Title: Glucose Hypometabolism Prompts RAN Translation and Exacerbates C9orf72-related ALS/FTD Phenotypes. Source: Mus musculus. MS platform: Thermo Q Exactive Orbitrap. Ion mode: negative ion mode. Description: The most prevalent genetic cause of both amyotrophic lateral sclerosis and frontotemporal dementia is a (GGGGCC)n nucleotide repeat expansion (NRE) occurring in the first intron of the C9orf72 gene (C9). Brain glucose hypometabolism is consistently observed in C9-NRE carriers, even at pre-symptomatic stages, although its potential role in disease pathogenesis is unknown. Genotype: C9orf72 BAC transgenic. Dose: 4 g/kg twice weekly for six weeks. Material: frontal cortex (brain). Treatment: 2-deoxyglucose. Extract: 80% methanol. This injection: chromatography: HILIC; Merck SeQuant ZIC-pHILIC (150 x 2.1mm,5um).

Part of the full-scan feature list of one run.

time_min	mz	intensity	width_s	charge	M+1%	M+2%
11.10	333.049	7.9e4	11	-	-	-
11.10	419.135	7.0e4	11	-	-	-
11.10	179.014	6.8e4	20	-	-	-
11.10	172.830	6.6e4	8	-	-	-
11.10	120.012	6.0e4	19	-	-	-
11.10	132.030	5.2e4	18	-	-	-
11.10	281.015	4.8e4	16	-	-	-
11.10	212.075	4.7e4	40	-	-	-
11.10	404.044	4.0e4	6	-	-	-
11.10	214.833	3.6e4	13	-	-	-
11.10	303.083	3.5e4	15	-	-	-
11.10	212.834	3.4e4	10	-	-	-
11.10	109.029	3.4e4	20	-	-	-
11.10	257.175	3.3e4	10	-	-	-
11.12	122.025	2.2e5	30	-	-	-
11.12	99.006	1.9e5	17	-	-	-
11.12	76.521	1.6e5	12	-	-	-
11.12	270.101	1.6e5	19	-	-	-
11.12	496.088	1.4e5	11	-	-	-
11.12	796.226	1.2e5	11	1	31	-
11.12	516.113	6.2e4	10	-	-	-
11.12	367.989	4.9e4	10	-	-	-
11.12	201.025	4.8e4	18	-	-	-
11.12	339.093	4.6e4	14	-	-	-
11.12	241.217	3.8e4	11	-	-	-
11.14	431.091	1.5e5	12	-	-	-
11.14	288.066	1.1e5	13	-	-	-
11.14	325.077	1.1e5	12	-	-	-
11.14	154.087	4.8e4	45	-	-	-
11.14	347.025	4.7e4	21	-	-	-
11.14	155.071	4.6e4	45	-	-	-
11.14	157.006	4.3e4	20	-	-	-
11.14	256.236	3.7e4	17	-	-	-
11.14	179.045	3.5e4	8	-	-	-
11.14	99.020	3.3e4	21	-	-	-
11.16	306.091	2.4e5	11	-	-	-
11.16	306.105	8.5e4	8	-	-	-
11.16	324.093	8.1e4	12	-	-	-
11.16	132.982	6.0e4	10	-	-	-
11.16	920.243	5.2e4	5	-	-	-
11.16	193.014	4.8e4	36	-	-	-
11.16	227.201	4.2e4	26	-	-	-
11.16	234.158	4.1e4	19	-	-	-
11.16	205.035	3.9e4	10	-	-	-
11.16	201.113	3.3e4	10	-	-	-
11.16	369.986	3.1e4	7	-	-	-
11.18	635.142	2.2e5	12	1	33	-
11.18	157.087	8.9e4	55	-	-	-
11.18	159.066	8.0e4	20	-	-	-
11.18	344.032	5.9e4	11	-	-	-
11.18	329.061	5.7e4	12	-	-	-
11.18	113.055	5.7e4	7	-	-	-
11.18	154.051	5.4e4	26	-	-	-
11.18	187.061	4.2e4	13	-	-	-
11.18	83.025	4.1e4	17	-	-	-
11.18	346.986	3.7e4	7	-	-	-
11.18	660.751	3.6e4	7	-	-	-
11.20	299.037	1.5e5	13	-	-	-
11.20	481.100	1.5e5	8	-	-	-
11.20	175.061	6.2e4	12	-	-	-
11.20	126.905	4.1e4	7	-	-	-
11.20	139.051	3.9e4	8	-	-	-
11.20	141.056	3.7e4	20	-	-	-
11.20	89.047	3.1e4	17	-	-	-
11.22	149.024	6.7e4	43	-	-	-
11.22	470.060	6.7e4	8	-	-	-
11.22	141.030	6.3e4	23	-	-	-
11.22	205.071	3.4e4	23	-	-	-
11.22	443.104	3.1e4	5	-	-	-
11.24	482.108	4.0e5	11	1	15	-
11.24	211.001	1.6e5	14	-	-	-
11.24	356.975	1.6e5	9	-	-	-
11.24	371.082	1.3e5	9	-	-	-
11.24	267.072	1.1e5	9	-	-	-
11.24	236.004	9.0e4	19	-	-	-
11.24	493.108	8.8e4	13	-	-	-
11.24	166.051	8.6e4	18	-	-	-
11.24	280.103	7.5e4	14	-	-	-
11.24	234.033	6.0e4	28	-	-	-
11.24	501.146	5.2e4	17	-	-	-
11.24	250.057	4.1e4	6	-	-	-
11.26	300.039	1.0e5	13	-	-	-
11.26	94.030	9.8e4	38	-	-	-
11.26	232.082	7.3e4	7	-	-	-
11.28	188.056	2.5e5	12	-	-	-
11.28	329.112	2.3e5	13	-	-	-
11.28	379.068	1.7e5	9	-	-	-
11.28	374.053	9.4e4	9	-	-	-
11.30	157.123	3.8e5	510	-	-	-
11.30	374.041	3.1e5	18	-	-	-
11.30	522.087	2.5e5	12	-	-	-
11.30	331.055	1.1e5	8	-	-	-
11.30	258.062	9.9e4	7	-	-	-
11.30	127.003	9.9e4	20	-	-	-
11.30	475.111	9.2e4	11	-	-	-
11.30	329.067	9.1e4	6	-	-	-
11.30	278.002	9.1e4	15	-	-	-
11.30	490.094	4.2e4	11	-	-	-
11.32	234.991	3.7e5	14	-	-	-
11.32	278.998	3.5e5	18	-	-	-
11.32	320.062	3.3e5	12	-	-	-
11.32	330.063	3.0e5	9	-	-	-
11.32	330.979	1.6e5	20	-	-	-
11.32	504.090	1.6e5	11	-	-	-
11.32	331.046	1.3e5	14	-	-	-
11.32	419.009	1.0e5	7	-	-	-
11.32	394.015	9.9e4	8	-	-	-
11.32	296.942	9.9e4	19	-	-	-
11.32	337.089	9.1e4	8	-	-	-
11.32	514.996	3.4e4	7	-	-	-
11.32	327.093	3.3e4	13	-	-	-
11.34	293.099	3.4e5	8	-	-	-
11.34	145.804	2.1e5	11	-	-	-
11.34	146.289	1.6e5	13	-	-	-
11.34	74.025	1.6e5	7	-	-	-
11.34	156.912	1.2e5	12	-	-	-
11.34	377.053	1.2e5	18	-	-	-
11.34	155.046	1.2e5	18	-	-	-
11.34	351.079	1.1e5	12	-	-	-
11.34	321.087	1.0e5	13	-	-	-
11.34	100.040	9.5e4	21	-	-	-
11.34	165.066	9.2e4	22	-	-	-
11.34	360.034	8.8e4	9	-	-	-
11.34	343.091	5.8e4	9	-	-	-
11.34	86.000	3.9e4	12	-	-	-
11.36	175.037	3.4e5	14	-	-	-
11.36	158.082	1.6e5	437	-	-	-
11.36	337.063	1.2e5	6	-	-	-
11.36	357.133	9.1e4	6	-	-	-
11.36	152.035	9.0e4	18	-	-	-
11.36	409.007	3.9e4	12	-	-	-
11.38	393.013	3.9e5	11	-	-	-
11.38	113.024	3.3e5	22	-	-	-
11.38	71.014	2.5e5	14	-	-	-
11.38	316.084	1.2e5	12	-	-	-
11.38	357.027	9.7e4	12	-	-	-
11.38	392.051	8.6e4	20	-	-	-
11.38	452.980	4.3e4	8	-	-	-
11.38	89.763	3.0e4	11	-	-	-
11.40	373.038	3.5e5	11	-	-	-
11.40	323.081	2.3e5	14	-	-	-
11.40	174.708	2.1e5	9	-	-	-
11.40	127.003	1.7e5	6	-	-	-
11.40	436.023	1.6e5	14	-	-	-
11.40	349.041	1.4e5	16	-	-	-
11.40	175.344	1.3e5	11	-	-	-
11.40	244.013	1.3e5	16	-	-	-
11.40	230.067	8.4e4	6	-	-	-
11.40	127.996	7.7e4	12	-	-	-
11.40	257.028	7.6e4	11	-	-	-
11.42	201.021	1.5e5	15	-	-	-
11.42	650.214	1.3e5	13	-	-	-
11.42	679.193	8.4e4	7	-	-	-
11.42	87.045	7.8e4	18	-	-	-
11.44	202.072	4.0e5	9	-	-	-
11.44	634.153	2.7e5	8	-	-	-
11.44	193.035	2.6e5	18	-	-	-
11.44	238.020	1.7e5	8	-	-	-
11.44	663.132	1.2e5	8	-	-	-
11.44	378.104	9.8e4	5	-	-	-
11.44	185.056	7.5e4	8	-	-	-
11.44	129.032	6.2e4	14	-	-	-
11.44	368.065	3.2e4	6	-	-	-
11.44	419.074	3.1e4	12	-	-	-
11.46	547.120	4.4e5	12	1	16	-
11.46	393.047	2.6e5	21	-	-	-
11.46	563.182	2.0e5	18	1	29	-
11.46	503.162	9.5e4	20	-	-	-
11.46	478.131	6.8e4	8	-	-	-
11.46	355.979	6.6e4	6	-	-	-
11.46	254.006	6.3e4	6	-	-	-
11.46	120.035	6.1e4	12	-	-	-
11.46	99.045	5.6e4	16	-	-	-
11.48	122.025	2.6e5	7	-	-	-
11.48	487.099	2.5e5	11	1	13	-
11.48	265.020	1.1e5	13	-	-	-
11.48	271.057	7.0e4	7	-	-	-
11.48	272.054	4.2e4	7	-	-	-
11.50	301.065	3.0e5	8	-	-	-
11.50	125.900	1.9e5	19	-	-	-
11.50	166.051	7.1e4	34	-	-	-
11.50	163.040	6.2e4	11	-	-	-
11.50	284.089	5.4e4	11	-	-	-
11.52	433.109	3.3e5	11	1	22	-
11.52	330.044	1.5e5	7	-	-	-
11.52	620.137	1.5e5	8	-	-	-
11.52	391.032	1.2e5	14	-	-	-
11.52	306.047	7.9e4	11	-	-	-
11.52	103.003	5.0e4	15	-	-	-
11.52	132.238	5.0e4	9	-	-	-
11.54	235.057	2.0e5	14	-	-	-
11.54	417.044	8.1e4	5	-	-	-
11.54	450.140	8.0e4	11	-	-	-
11.54	337.077	6.8e4	6	-	-	-
11.54	442.972	6.7e4	9	-	-	-
11.54	141.030	6.2e4	35	-	-	-
11.54	279.037	5.9e4	8	-	-	-
11.54	441.051	5.6e4	7	-	-	-
11.54	193.013	5.0e4	7	-	-	-
11.54	232.979	4.6e4	9	-	-	-
